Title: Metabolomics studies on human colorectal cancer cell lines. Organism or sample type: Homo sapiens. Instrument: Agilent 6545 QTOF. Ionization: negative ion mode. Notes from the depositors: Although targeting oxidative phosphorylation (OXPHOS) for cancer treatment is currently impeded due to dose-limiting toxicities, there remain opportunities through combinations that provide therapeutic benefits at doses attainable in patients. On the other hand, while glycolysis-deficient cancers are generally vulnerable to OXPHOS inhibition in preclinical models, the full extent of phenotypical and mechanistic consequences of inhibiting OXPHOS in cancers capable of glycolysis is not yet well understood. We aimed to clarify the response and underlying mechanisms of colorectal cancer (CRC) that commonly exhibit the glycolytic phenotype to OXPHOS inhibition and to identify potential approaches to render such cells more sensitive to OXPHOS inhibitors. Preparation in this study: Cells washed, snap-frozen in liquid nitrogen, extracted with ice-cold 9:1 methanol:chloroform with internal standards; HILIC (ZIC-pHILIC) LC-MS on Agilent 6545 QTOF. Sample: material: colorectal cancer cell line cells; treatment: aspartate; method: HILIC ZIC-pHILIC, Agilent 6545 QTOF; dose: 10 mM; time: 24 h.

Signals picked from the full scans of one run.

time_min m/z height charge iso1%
28.75 759.770 5.4e3 - -
28.75 751.787 4.9e3 - -
28.75 874.764 4.8e3 1 70
28.75 725.797 4.8e3 - -
28.75 698.803 4.7e3 - -
28.75 960.726 4.7e3 1 66
28.75 559.806 4.6e3 - -
28.75 561.856 4.5e3 - -
28.75 683.819 4.5e3 - -
28.75 603.813 4.4e3 - -
28.75 665.828 4.4e3 - -
28.75 830.764 4.3e3 - -
28.75 795.789 4.3e3 - -
28.75 717.811 4.1e3 - -
28.75 630.800 4.1e3 - -
28.75 934.732 3.9e3 - -
28.75 576.819 3.7e3 - -
28.75 959.728 3.5e3 - -
28.75 438.877 3.4e3 - -
28.75 647.818 3.3e3 - -
28.75 786.762 3.3e3 - -
28.75 873.765 3.2e3 - -
28.75 620.826 3.2e3 - -
28.75 743.801 3.1e3 - -
28.75 864.742 3.1e3 - -
28.75 605.848 3.0e3 - -
28.75 498.843 3.0e3 - -
28.75 900.759 2.9e3 - -
28.75 776.781 2.7e3 - -
28.75 680.795 2.5e3 - -
28.76 372.867 9.0e3 - -
28.76 214.914 7.6e3 - -
28.76 441.894 7.5e3 - -
28.76 803.775 6.7e3 - -
28.76 543.847 6.5e3 - -
28.76 604.811 6.3e3 1 48
28.76 379.908 6.0e3 - -
28.76 371.888 5.7e3 - -
28.76 838.745 4.8e3 - -
28.76 210.900 4.5e3 - -
